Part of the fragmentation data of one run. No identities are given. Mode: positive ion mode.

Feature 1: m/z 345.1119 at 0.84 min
105.0321:0.29 148.9932:0.15 157.0820:0.19 163.0751:0.33 165.0900:0.14 178.0636:0.15 181.0543:0.14 183.0984:1.00 184.1066:0.24 185.0813:0.39

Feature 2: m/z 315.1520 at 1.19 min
105.0315:0.17 109.0675:0.14 149.0591:0.40 157.0824:1.00 167.0882:0.13 183.0997:0.85 199.0715:0.13 204.0710:0.16 226.0983:0.14 313.1543:0.13

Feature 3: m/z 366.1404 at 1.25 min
108.0416:0.28 156.1443:0.28 157.1073:0.30 181.0871:0.56 183.0976:0.77 207.0609:0.55 209.0758:0.40 211.0984:0.51 349.2038:0.33 366.1409:1.00

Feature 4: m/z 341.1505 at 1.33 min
63.0953:0.05 73.9898:0.04 129.1667:0.04 180.0836:0.04 181.0824:0.17 183.0995:1.00 184.1061:0.17 199.0764:0.04 209.0803:0.05 223.0913:0.06

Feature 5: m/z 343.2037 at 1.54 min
105.0319:0.10 107.0835:0.04 145.0054:0.04 162.0777:0.05 163.0735:0.07 165.0835:0.06 167.0035:0.04 183.0989:1.00 184.1040:0.18 244.0642:0.05

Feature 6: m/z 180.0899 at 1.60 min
85.9467:0.65 91.0274:0.96 92.0671:0.58 99.0262:0.59 106.0728:0.63 125.0955:1.00 135.0832:0.82 153.0721:0.56 161.0662:0.91 165.0901:0.87

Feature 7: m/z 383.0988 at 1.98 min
177.8645:0.13 181.0824:0.29 182.0887:0.23 183.0990:0.31 194.0872:0.13 221.0850:0.17 223.0928:1.00 224.0936:0.22 225.1101:0.68 227.1257:0.14

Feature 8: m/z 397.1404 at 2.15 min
195.0646:0.36 195.0984:0.25 196.1005:0.27 197.0686:0.18 199.0916:0.39 211.0964:0.26 221.0832:0.59 223.0950:1.00 225.1128:0.30 397.1434:0.21

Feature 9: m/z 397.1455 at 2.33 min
187.0602:0.08 195.0911:0.09 197.0795:0.11 199.0926:0.22 221.0789:0.23 223.0941:1.00 224.1162:0.10 225.1129:0.21 239.0899:0.10 251.1217:0.10

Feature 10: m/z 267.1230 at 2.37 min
99.0479:0.18 123.0820:0.17 173.1050:0.19 173.1465:0.18 191.0693:0.19 194.0660:0.17 202.0848:0.24 221.0235:0.18 249.1480:0.24 267.1209:1.00

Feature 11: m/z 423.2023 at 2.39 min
125.0088:0.06 139.0402:0.13 171.1013:0.05 184.0402:0.05 205.0825:0.05 207.1015:0.05 223.0932:1.00 224.0982:0.15 225.1089:0.56 226.1220:0.08

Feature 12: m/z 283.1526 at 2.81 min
98.9727:0.28 141.0709:0.24 143.0890:0.36 145.0580:0.21 167.1103:0.18 191.0462:0.18 209.1222:0.18 265.1381:0.46 281.1396:0.34 283.1513:1.00

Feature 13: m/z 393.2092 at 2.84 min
91.0644:0.07 148.0502:0.05 151.0402:0.14 155.0060:0.06 165.0380:0.06 167.0741:0.05 189.1136:0.06 209.0812:0.13 292.1057:0.05 393.2101:1.00

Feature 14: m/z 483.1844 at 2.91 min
223.0966:0.30 237.1088:0.28 251.1208:0.26 265.1360:0.26 281.1328:0.31 283.1496:0.84 295.1525:0.27 297.1758:0.37 481.2576:0.39 483.1838:1.00

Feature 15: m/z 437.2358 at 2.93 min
122.1046:0.06 139.0415:0.06 168.0701:0.05 179.0719:0.05 181.0467:0.07 218.0907:0.05 225.1072:0.08 251.1269:0.13 265.1105:0.05 437.2338:1.00

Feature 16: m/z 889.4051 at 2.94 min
145.1036:0.29 181.0477:0.25 181.0904:0.25 193.0845:0.37 209.1242:0.27 211.1136:0.46 247.1313:0.37 265.1441:1.00 266.1458:0.70 385.1811:0.34

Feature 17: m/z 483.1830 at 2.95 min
181.1169:0.17 225.1100:0.39 267.1035:0.17 267.1580:0.18 281.1352:0.49 282.1405:0.16 283.1512:0.50 323.1389:0.20 481.2619:0.73 483.1826:1.00

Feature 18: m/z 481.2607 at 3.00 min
137.0600:0.08 184.0739:0.04 213.0878:0.04 235.1042:0.05 253.1408:0.07 265.1364:0.05 267.1545:0.20 283.1457:0.04 297.1088:0.07 481.2621:1.00

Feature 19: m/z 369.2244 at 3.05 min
197.0775:0.23 295.1587:0.11 349.1664:0.09 349.1902:0.14 351.1750:0.10 351.2182:0.12 353.2046:0.11 367.1711:0.37 367.2082:0.26 369.2242:1.00

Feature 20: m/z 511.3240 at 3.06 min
181.0485:0.15 265.1409:0.21 267.1580:1.00 268.1620:0.19 271.1162:0.14 279.1191:0.15 281.1347:0.27 283.1488:0.26 284.1529:0.11 323.1513:0.12

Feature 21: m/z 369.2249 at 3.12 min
135.0827:0.20 159.0751:0.15 163.1054:0.18 167.0730:0.15 349.1974:0.21 351.2158:0.31 352.2273:0.16 367.1738:0.60 367.2024:0.70 369.2218:1.00

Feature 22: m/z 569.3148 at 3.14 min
167.0701:0.10 181.0508:0.16 281.1400:0.12 307.1496:0.11 309.1553:0.09 311.1526:0.13 323.1476:0.14 324.1521:0.09 325.1612:0.12 569.3144:1.00

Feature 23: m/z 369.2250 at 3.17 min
136.0508:0.31 148.0506:1.00 149.0567:0.20 218.1291:0.77 219.1332:0.23 236.1384:0.55 351.1688:0.16 351.2148:0.22 367.2083:0.54 369.2240:0.95

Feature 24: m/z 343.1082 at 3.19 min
181.0505:0.39 191.0818:0.15 209.0979:0.12 218.0701:0.21 219.0814:0.35 222.0710:0.11 237.0910:1.00 238.0954:0.15 279.1018:0.19 297.1104:0.25

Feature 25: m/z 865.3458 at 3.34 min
185.0411:0.03 206.0922:0.02 285.1304:0.35 286.1347:0.06 425.1199:0.03 440.1446:0.05 441.1511:0.05 603.2039:1.00 604.2051:0.23 605.2089:0.06

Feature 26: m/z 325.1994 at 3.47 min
119.0871:0.11 123.0865:0.11 125.0222:0.10 145.1037:0.10 157.0969:0.12 163.1113:0.14 306.2054:0.15 323.1461:0.12 323.1823:0.11 325.1975:1.00

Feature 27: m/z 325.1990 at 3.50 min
105.0754:0.20 107.0497:0.14 122.0597:0.13 127.0761:0.15 130.0816:0.14 137.0726:0.19 155.0705:0.19 244.1764:0.14 323.1840:0.34 325.2005:1.00

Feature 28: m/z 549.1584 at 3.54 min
249.1085:0.24 263.1228:0.30 323.1777:0.24 335.1391:0.24 365.1424:0.29 365.1955:1.00 367.2087:0.48 368.2038:0.30 547.2402:0.23 549.1663:0.67

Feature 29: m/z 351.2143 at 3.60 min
125.9979:0.06 155.0853:0.05 167.0679:0.06 293.1716:0.06 295.1520:0.06 315.1794:0.06 333.2054:0.11 349.1574:0.12 349.1915:0.15 351.2145:1.00

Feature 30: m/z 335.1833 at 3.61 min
111.0804:0.12 120.0872:0.12 143.0905:0.15 146.0658:0.14 168.0924:0.12 191.0739:0.13 212.0975:0.13 213.0619:0.13 321.1362:0.15 335.1825:1.00

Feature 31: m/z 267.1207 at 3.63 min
77.0029:0.42 118.9980:0.42 128.0603:0.79 129.0714:0.66 131.0808:1.00 141.0749:0.64 161.0920:0.45 173.0986:0.53 249.1482:0.68 265.1422:0.52

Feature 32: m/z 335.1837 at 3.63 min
105.0676:0.17 149.0924:0.16 153.0688:0.14 161.1357:0.20 167.0721:0.27 181.0769:0.12 181.0983:0.19 256.1229:0.14 333.1245:0.16 335.1830:1.00

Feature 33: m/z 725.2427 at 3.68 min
167.0867:0.09 181.0528:0.09 245.1212:0.08 349.2039:0.11 351.2101:0.11 356.1025:0.07 383.1483:0.09 383.2037:0.08 465.2404:0.08 725.2430:1.00

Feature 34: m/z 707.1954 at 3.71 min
136.0790:0.12 151.0339:0.14 181.0499:0.51 182.0489:0.22 323.1439:0.12 365.0993:0.69 366.1075:0.14 391.1661:0.13 407.2047:0.21 707.1945:1.00

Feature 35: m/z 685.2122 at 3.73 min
151.0383:0.05 155.0676:0.06 181.0498:1.00 182.0517:0.17 199.0613:0.07 237.0910:0.13 279.1001:0.12 297.1111:0.20 298.1163:0.06 343.1046:0.05

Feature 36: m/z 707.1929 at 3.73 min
123.0425:0.47 131.0885:0.57 165.0869:0.54 181.0493:0.90 301.1007:0.52 309.1762:0.44 365.1001:0.98 365.1916:0.51 366.1072:0.35 707.1944:1.00

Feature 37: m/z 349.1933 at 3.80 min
91.0662:0.84 107.0869:0.99 110.0725:0.77 123.0449:0.77 164.0692:0.80 181.0447:0.77 195.0896:0.85 291.1573:0.90 333.1658:0.84 333.2001:1.00

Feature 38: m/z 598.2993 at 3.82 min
107.0467:0.09 125.0004:0.20 167.0718:0.10 184.0734:1.00 185.0769:0.11 269.1396:0.06 539.3220:0.06 595.3439:0.18 596.3413:0.07 598.2972:0.09

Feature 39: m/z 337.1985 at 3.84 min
123.0843:0.07 128.0642:0.10 134.9754:0.07 155.0903:0.07 181.0893:0.12 217.1827:0.07 261.0566:0.08 307.1526:0.08 335.1782:0.16 337.1978:1.00

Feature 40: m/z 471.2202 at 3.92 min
121.1018:0.20 123.0800:0.28 173.0915:0.21 179.0729:0.20 225.0714:0.36 249.1086:0.32 249.1360:0.31 469.2032:0.48 469.2749:0.49 471.2217:1.00

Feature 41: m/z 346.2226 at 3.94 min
97.0668:0.20 116.0672:0.17 121.1070:0.20 143.1011:0.13 158.1210:0.19 159.0802:0.13 172.1349:0.13 230.1390:1.00 286.2067:0.27 305.1754:0.17

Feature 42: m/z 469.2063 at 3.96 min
129.0744:0.24 191.1108:0.18 195.0979:0.26 225.0710:0.18 249.1386:0.19 251.1274:0.19 449.2455:0.24 466.2608:0.19 467.2622:0.31 469.2049:1.00

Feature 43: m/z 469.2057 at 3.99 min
149.0963:0.23 159.0792:0.26 165.0889:0.32 257.0945:0.28 410.2261:0.23 425.2125:0.28 449.2556:0.28 466.2796:0.23 467.2610:0.66 469.2077:1.00

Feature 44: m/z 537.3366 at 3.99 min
147.1179:0.09 193.0852:0.12 239.0827:0.08 243.1755:0.09 251.1211:0.11 319.1602:0.08 335.1853:0.10 519.2908:0.15 535.2915:0.55 537.3380:1.00

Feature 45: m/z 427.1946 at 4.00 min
103.0534:0.14 105.0673:0.18 119.0842:0.14 123.0841:0.17 197.0813:0.17 209.0766:0.23 247.1363:0.15 267.1176:0.15 425.2232:0.19 427.1957:1.00

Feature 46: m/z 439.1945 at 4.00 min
107.0899:0.20 159.1154:0.22 195.1026:0.21 283.1430:0.21 293.1607:0.21 365.1979:0.22 436.2464:0.36 437.2481:0.67 437.2812:0.63 439.1944:1.00

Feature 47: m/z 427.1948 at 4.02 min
135.0800:0.13 149.0938:0.10 163.0802:0.12 173.0918:0.10 207.1403:0.10 267.1223:0.12 269.1276:0.10 345.2067:0.10 425.2141:0.19 427.1921:1.00

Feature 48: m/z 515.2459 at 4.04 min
105.0652:0.29 135.0784:0.30 177.1307:0.24 221.1515:0.21 469.2371:0.25 501.2869:0.19 512.2763:0.20 513.2213:0.27 513.3375:0.23 515.2450:1.00

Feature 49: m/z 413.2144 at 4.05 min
105.0678:0.11 128.0754:0.13 137.0964:0.10 151.0386:0.13 167.0676:0.12 167.1110:0.14 169.0569:0.10 211.0991:0.10 411.2351:0.16 413.2136:1.00

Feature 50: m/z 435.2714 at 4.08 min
103.0587:0.05 155.0827:0.04 171.1204:0.05 227.1338:0.06 265.1072:0.06 335.1817:0.05 417.2520:0.06 433.2228:0.21 433.2562:0.15 435.2694:1.00

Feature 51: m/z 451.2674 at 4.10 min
291.1485:0.09 335.1810:0.47 335.2289:0.11 336.1848:0.15 377.1891:0.11 393.2188:0.15 433.2530:0.32 449.2121:0.14 449.2491:0.30 451.2625:1.00

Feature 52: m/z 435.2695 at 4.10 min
121.0651:0.06 181.0504:0.06 191.1175:0.06 305.1633:0.08 335.1801:0.11 417.2610:0.14 418.2686:0.09 433.2163:0.10 433.2497:0.14 435.2664:1.00

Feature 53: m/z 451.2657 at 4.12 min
245.1417:0.06 251.1240:0.12 291.1553:0.08 309.1690:0.07 335.1803:0.29 336.1845:0.07 377.2034:0.09 433.2554:0.17 449.2536:0.35 451.2660:1.00

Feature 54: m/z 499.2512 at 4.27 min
123.0800:0.08 135.0792:0.08 145.1013:0.09 177.0945:0.10 217.1242:0.08 261.1086:1.00 262.1145:0.20 439.2076:0.09 497.2371:0.20 499.2513:0.16

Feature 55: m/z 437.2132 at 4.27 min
119.0871:0.09 147.0789:0.09 249.1534:0.09 252.1556:0.09 277.1323:0.08 417.2281:0.10 434.2551:0.12 435.2367:0.68 435.2644:0.57 437.2172:1.00

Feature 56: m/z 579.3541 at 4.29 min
267.1251:0.14 267.1580:0.17 337.1976:0.20 361.2299:0.15 463.2610:0.11 465.2822:0.16 563.3574:0.13 577.3403:0.65 577.4145:0.11 579.3475:1.00

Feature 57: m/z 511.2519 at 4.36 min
121.0997:0.40 133.1037:0.48 143.1041:0.39 163.1143:0.40 173.0993:0.46 190.0856:0.39 193.1256:0.52 509.2812:0.85 509.3118:0.81 511.2473:1.00

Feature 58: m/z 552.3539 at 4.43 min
262.2182:0.16 290.2112:0.83 291.2146:0.26 308.2211:0.26 335.1801:0.14 382.2590:0.22 549.2967:0.16 550.3147:0.16 550.3614:0.14 552.3501:1.00

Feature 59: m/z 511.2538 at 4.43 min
93.0742:0.29 153.0887:0.24 163.1157:0.23 173.0941:0.25 184.0722:0.25 207.1415:0.29 267.1221:0.30 509.2777:0.52 509.3104:0.26 511.2522:1.00

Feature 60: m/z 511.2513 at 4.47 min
107.0863:0.12 109.0636:0.11 145.1003:0.12 175.1408:0.11 207.0964:0.13 369.2326:0.11 393.2228:0.11 468.2681:0.12 509.2641:0.14 511.2506:1.00

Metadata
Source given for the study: Homo sapiens
MS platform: maXis
Study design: Swab samples were collected from a laptop surface and analysed by LC-MS/MS to profile surface chemistry.
Preparation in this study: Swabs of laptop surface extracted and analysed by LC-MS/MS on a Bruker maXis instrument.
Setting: laptop surface
Material: laptop surface swab
Study: laptop v3
Keywords: Laptop
MassIVE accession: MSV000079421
